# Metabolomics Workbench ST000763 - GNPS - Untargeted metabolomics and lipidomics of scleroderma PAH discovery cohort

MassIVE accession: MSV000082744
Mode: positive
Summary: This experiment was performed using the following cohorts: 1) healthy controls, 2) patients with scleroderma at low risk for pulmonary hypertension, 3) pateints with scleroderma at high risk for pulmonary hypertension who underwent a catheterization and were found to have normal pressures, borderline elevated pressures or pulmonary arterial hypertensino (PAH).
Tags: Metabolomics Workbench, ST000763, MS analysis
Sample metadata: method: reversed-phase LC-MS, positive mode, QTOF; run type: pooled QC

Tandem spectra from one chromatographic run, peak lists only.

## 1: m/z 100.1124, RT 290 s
55.0578 / 100; 83.0879 / 77; 100.1146 / 65; 53.0422 / 4.

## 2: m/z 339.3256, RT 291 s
339.3271 / 100; 219.0178 / 15; 158.9978 / 14; 267.2698 / 10; 100.1166 / 10; 159.0060 / 9; 256.9666 / 9; 240.1656 / 8; 84.0821 / 8; 114.9607 / 7; 240.1437 / 6; 279.1318 / 5; 256.1371 / 5; 142.0836 / 5; 227.0871 / 5; 101.1160 / 3; 71.0517 / 3; 159.0718 / 3; 159.0309 / 3; 137.1403 / 2; 59.0644 / 2; 57.0726 / 2; 219.0553 / 2; 102.1126 / 2; 97.0998 / 2; 95.0881 / 2; 85.1045 / 2; 256.1734 / 2; 98.9803 / 2; 55.0568 / 2; 71.0874 / 1; 71.0945 / 1.

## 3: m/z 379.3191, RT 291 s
280.0925 / 100; 154.9389 / 34; 279.0935 / 26; 101.1058 / 20; 236.1426 / 19; 84.0835 / 17; 258.9481 / 15; 172.9449 / 12; 201.0428 / 9; 196.9420 / 6; 256.9986 / 5; 254.1668 / 5.

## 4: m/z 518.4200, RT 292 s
518.4209 / 100; 100.1124 / 52; 83.0874 / 8.

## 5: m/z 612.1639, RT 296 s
612.1602 / 100; 281.0511 / 98; 355.0666 / 74; 595.1597 / 29; 297.0897 / 18; 505.0843 / 16; 400.9910 / 16; 223.0563 / 15; 371.1065 / 14; 207.0323 / 14; 299.0533 / 12; 373.0713 / 12; 371.0883 / 12; 595.1339 / 11; 487.0447 / 10; 299.0761 / 8; 223.0735 / 7; 297.0726 / 5; 267.0080 / 5.

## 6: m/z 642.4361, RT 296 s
625.4164 / 100; 642.4369 / 52; 105.0720 / 13; 625.3419 / 9; 519.3427 / 8; 569.2450 / 6.

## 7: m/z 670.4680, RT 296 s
625.4188 / 100; 653.4824 / 56; 385.2776 / 15.

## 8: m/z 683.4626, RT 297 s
683.4625 / 100; 623.3181 / 41; 610.2844 / 23; 59.0659 / 8; 666.3264 / 5; 623.4472 / 5; 567.2492 / 5; 510.1990 / 4; 100.1118 / 4; 622.3146 / 4; 336.1804 / 3.

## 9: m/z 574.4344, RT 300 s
541.0641 / 100; 100.1112 / 75; 88.1135 / 50; 487.3427 / 47.

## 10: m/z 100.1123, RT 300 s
55.0579 / 100; 100.1151 / 73; 83.0883 / 72.

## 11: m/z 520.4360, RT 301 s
520.4285 / 100; 88.1144 / 59; 88.0776 / 25; 503.3276 / 18; 100.1140 / 12; 386.2923 / 12.

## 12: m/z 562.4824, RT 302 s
100.1133 / 100; 502.3275 / 41; 503.2484 / 21; 117.0713 / 20; 83.0917 / 8.

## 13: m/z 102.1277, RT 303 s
102.1297 / 100; 60.0476 / 69; 60.0847 / 17; 58.0676 / 8; 74.0991 / 4.

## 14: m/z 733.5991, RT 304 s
675.5450 / 100; 184.0735 / 30; 733.5980 / 14.

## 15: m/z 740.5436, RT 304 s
740.5465 / 100; 698.5215 / 23; 722.4941 / 21; 722.5206 / 15; 697.5452 / 11; 639.4416 / 11; 385.2979 / 10; 184.0739 / 9; 638.4568 / 7; 88.1146 / 6; 697.5162 / 5; 698.5641 / 4; 88.0755 / 4; 359.2501 / 3; 364.2580 / 2.

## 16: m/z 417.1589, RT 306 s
417.1604 / 100; 357.2462 / 29; 184.0737 / 9; 361.0985 / 8; 279.1136 / 4.

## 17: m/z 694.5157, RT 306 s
694.5191 / 100; 579.5364 / 49; 492.4783 / 8; 474.4724 / 8; 664.9829 / 6; 280.2584 / 4; 407.2617 / 4; 654.4099 / 4; 74.1010 / 4.

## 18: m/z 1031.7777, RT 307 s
698.5302 / 100; 694.5030 / 90; 638.4521 / 86; 971.4819 / 59; 971.5023 / 59; 697.5206 / 40; 689.5619 / 30; 474.4664 / 25; 697.5646 / 10; 622.3057 / 9.

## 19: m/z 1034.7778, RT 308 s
697.5247 / 100; 413.2711 / 8; 104.1057 / 5; 644.2820 / 4.

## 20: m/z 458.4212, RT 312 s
458.4257 / 100; 325.3092 / 11; 174.1465 / 11; 83.0827 / 4; 98.0972 / 3.

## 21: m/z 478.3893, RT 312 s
88.1122 / 100; 88.0778 / 42; 433.3303 / 29; 371.1114 / 27; 216.1568 / 15; 149.0223 / 4.

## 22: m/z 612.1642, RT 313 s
281.0523 / 100; 355.0718 / 66; 612.1600 / 55; 297.0843 / 52; 223.0645 / 24; 595.1379 / 17; 207.0327 / 14; 299.0632 / 7; 266.9995 / 6; 373.0820 / 6; 371.1031 / 5.

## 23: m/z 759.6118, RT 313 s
701.5623 / 100; 184.0738 / 27; 759.6083 / 15.

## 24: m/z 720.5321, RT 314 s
720.5383 / 100; 621.3506 / 81; 500.4835 / 11; 100.1131 / 9; 518.4919 / 7; 691.0000 / 6; 184.0715 / 4; 680.4365 / 4.

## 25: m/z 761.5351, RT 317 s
703.5696 / 100; 761.5254 / 33; 184.0730 / 31; 219.1747 / 29; 702.5646 / 28; 731.5282 / 22; 616.1749 / 21; 723.5424 / 18; 632.3339 / 11; 744.4504 / 11; 185.0753 / 9; 664.4612 / 9; 688.3812 / 8; 518.4910 / 7; 576.2699 / 5; 723.5655 / 5.

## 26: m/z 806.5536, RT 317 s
806.5585 / 100; 661.4687 / 41; 184.0735 / 22; 724.5478 / 6; 706.4696 / 3; 760.5542 / 3; 748.5550 / 3; 606.4146 / 2; 660.4673 / 2; 662.4767 / 2; 665.4716 / 2; 747.4930 / 2.

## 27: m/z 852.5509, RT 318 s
575.5062 / 100; 834.6042 / 66; 184.0738 / 16; 835.5272 / 9.

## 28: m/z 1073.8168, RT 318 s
723.5446 / 100; 1073.8126 / 83; 721.4650 / 8; 664.4838 / 8; 540.4767 / 8; 664.4631 / 7; 722.4316 / 7; 622.3473 / 5; 725.5529 / 5.

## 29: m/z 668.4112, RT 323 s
651.3840 / 100; 595.3056 / 14; 623.3251 / 13; 539.2603 / 11; 253.1214 / 11; 159.0798 / 11; 623.3552 / 10; 215.1453 / 8; 595.3282 / 8; 622.3118 / 6; 561.1589 / 5.

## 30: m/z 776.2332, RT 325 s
776.2333 / 100; 371.1024 / 58; 355.0710 / 56; 445.1216 / 33; 429.0901 / 31; 281.0525 / 26; 341.0191 / 23; 741.1972 / 23; 503.1077 / 22; 266.9998 / 10; 297.0831 / 10; 223.0638 / 9; 519.1380 / 8; 415.0378 / 4; 389.1128 / 4; 207.0331 / 3.

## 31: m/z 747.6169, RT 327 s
689.5607 / 100; 184.0733 / 37.

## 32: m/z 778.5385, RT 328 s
778.5392 / 100; 355.0708 / 66; 357.0670 / 62; 371.1031 / 54; 743.1946 / 53; 373.1012 / 52; 356.0719 / 39; 431.0876 / 37; 447.1192 / 37; 281.0515 / 37; 372.1032 / 32; 505.1071 / 28; 341.0205 / 27; 184.0733 / 26; 445.1199 / 24; 343.0190 / 23; 283.0505 / 21; 267.0005 / 19; 429.0910 / 18; 430.0939 / 16; 282.0531 / 15; 446.1220 / 15; 223.0658 / 14; 342.0192 / 13; 503.1132 / 12; 521.1357 / 11; 297.0838 / 11; 504.1027 / 11; 268.9997 / 10; 268.0001 / 8; 207.0349 / 7; 299.0807 / 7; 224.0648 / 5; 519.1478 / 5; 417.0310 / 5; 298.0849 / 5.

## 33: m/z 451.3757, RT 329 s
451.3790 / 100; 409.3324 / 45; 275.2037 / 25; 391.3258 / 16; 177.0941 / 16; 373.3225 / 16; 151.0748 / 14; 165.0894 / 14; 321.2388 / 12; 279.2044 / 12; 293.2096 / 10; 175.1143 / 9; 237.1504 / 7; 57.0750 / 7; 207.1423 / 7; 205.1220 / 7; 352.3638 / 7; 249.1858 / 5; 59.0633 / 5; 187.1114 / 5; 85.1033 / 4; 279.1899 / 4; 191.1165 / 3; 179.1142 / 3; 71.0863 / 3; 100.1187 / 2; 163.0785 / 2; 307.2276 / 2.

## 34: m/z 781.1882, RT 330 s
781.1947 / 100; 184.0753 / 21; 374.1099 / 6; 432.0880 / 4; 373.0914 / 4; 359.0603 / 4; 358.0586 / 3; 343.0016 / 3; 225.0657 / 2; 752.5522 / 2; 447.1219 / 2; 356.0671 / 2; 507.1223 / 2; 711.5316 / 2; 448.1137 / 2; 283.0495 / 2; 185.0734 / 2; 344.0244 / 2; 522.1449 / 2; 224.0709 / 2; 300.0891 / 2; 357.0624 / 1; 357.0804 / 1; 446.1395 / 1; 746.1599 / 1; 746.2012 / 1; 447.1096 / 1; 431.0958 / 1; 375.0767 / 1; 371.0883 / 1; 355.0786 / 1; 344.0048 / 1; 341.0193 / 1; 746.2274 / 1; 269.0220 / 1.

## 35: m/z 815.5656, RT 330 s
815.5596 / 100; 757.5552 / 29; 219.1763 / 24; 233.1918 / 17; 626.5259 / 13; 756.5300 / 11; 184.0735 / 7; 798.5532 / 6; 783.5653 / 4; 339.2803 / 2; 742.4806 / 2; 798.5312 / 2; 626.5017 / 2; 185.0744 / 1.

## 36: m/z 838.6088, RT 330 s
780.5562 / 100; 838.6098 / 24; 184.0733 / 13; 753.5248 / 7.

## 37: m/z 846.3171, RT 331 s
88.0796 / 100; 589.1773 / 73; 88.1098 / 55; 717.4490 / 48; 459.1489 / 39; 429.0879 / 37; 371.1128 / 35; 811.2401 / 34.

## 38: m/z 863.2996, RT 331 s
805.5599 / 100; 863.2925 / 41; 804.5711 / 38; 804.5273 / 27; 805.5292 / 26; 100.1122 / 18; 761.5126 / 14; 184.0749 / 12; 778.5145 / 6; 761.5295 / 4.

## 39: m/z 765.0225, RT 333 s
753.5058 / 100; 752.5273 / 74; 765.0156 / 69; 717.4427 / 67; 730.5463 / 62; 184.0719 / 40; 581.4565 / 27; 569.4564 / 23; 647.4251 / 20; 621.4919 / 19; 593.4700 / 19; 593.4485 / 18; 747.5195 / 16; 623.4949 / 14; 705.4475 / 10; 693.4135 / 10; 447.2661 / 8; 579.5421 / 6; 146.9816 / 5.

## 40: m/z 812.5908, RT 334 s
754.5381 / 100; 812.5994 / 51; 184.0734 / 20; 794.6061 / 12; 752.5104 / 7; 627.5267 / 4.
